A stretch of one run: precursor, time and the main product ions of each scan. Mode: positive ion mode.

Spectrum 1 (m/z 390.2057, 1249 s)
# intense [50-100%]
268.9943
# moderate [10-50%]
73.0477	249.1938	251.9617	252.9594	268.0068	269.0168	319.2182	337.2472	355.2479	357.0545	357.0739
# faint [0-10%]
192.0055	357.0902

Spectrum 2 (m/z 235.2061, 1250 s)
# intense [50-100%]
148.9128	179.1007
# moderate [10-50%]
121.1101	130.8960	133.1068

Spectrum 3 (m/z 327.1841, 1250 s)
# intense [50-100%]
98.9858
# moderate [10-50%]
67.0557	77.0408	80.9739	152.0604	168.0624	215.0272	228.0772	233.0261	291.1665	291.1906	309.1689	309.1832	327.1887

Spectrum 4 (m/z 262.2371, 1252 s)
# intense [50-100%]
214.2153
# moderate [10-50%]
88.0789	122.0958	189.1328	217.1375	230.0992
# faint [0-10%]
55.9396	56.0526	57.0737	58.0695	70.9557	74.0645	118.0880	166.0749

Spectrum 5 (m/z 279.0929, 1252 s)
# intense [50-100%]
149.0233
# moderate [10-50%]
201.0445	279.0957
# faint [0-10%]
57.0728	65.0401	93.0341	121.0296	121.0421	173.0482

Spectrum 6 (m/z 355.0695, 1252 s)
# intense [50-100%]
250.9624
# moderate [10-50%]
73.0453	165.0667	180.0927	242.1074	266.9978	309.1504
# faint [0-10%]
67.0546	133.0956	268.0604

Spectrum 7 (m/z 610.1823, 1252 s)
# intense [50-100%]
266.9991	355.0727
# moderate [10-50%]
147.0650	221.0833	265.0225	281.0516	415.0473
# faint [0-10%]
73.0481	250.9705	326.9792	371.0957	384.9426	400.9765	400.9946

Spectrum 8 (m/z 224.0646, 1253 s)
# intense [50-100%]
191.9973	208.0324
# moderate [10-50%]
51.9429	163.9721	207.0255
# faint [0-10%]
75.0278	81.0366	116.0039	134.0186	151.0276	152.0265	165.9929	175.9763	210.0138

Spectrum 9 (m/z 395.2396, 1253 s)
# intense [50-100%]
395.2357
# faint [0-10%]
335.2315

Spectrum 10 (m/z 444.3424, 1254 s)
# intense [50-100%]
444.3411
# moderate [10-50%]
70.0667
# faint [0-10%]
112.0873	255.0829

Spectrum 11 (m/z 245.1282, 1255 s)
# intense [50-100%]
80.0514	122.0982	189.1401
# moderate [10-50%]
68.0513	70.0675	108.0461	121.0540	245.1283
# faint [0-10%]
53.0428	79.0570	94.0676	120.0794	172.1168	217.1350

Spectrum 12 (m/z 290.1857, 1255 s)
# intense [50-100%]
189.1390
# moderate [10-50%]
80.0567	122.0967	217.1263	217.1385
# faint [0-10%]
80.0449	129.0650

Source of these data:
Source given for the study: vinegar
MS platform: Agilent 5977B,  TripleTOF5600
Material: commercial vinegar
Data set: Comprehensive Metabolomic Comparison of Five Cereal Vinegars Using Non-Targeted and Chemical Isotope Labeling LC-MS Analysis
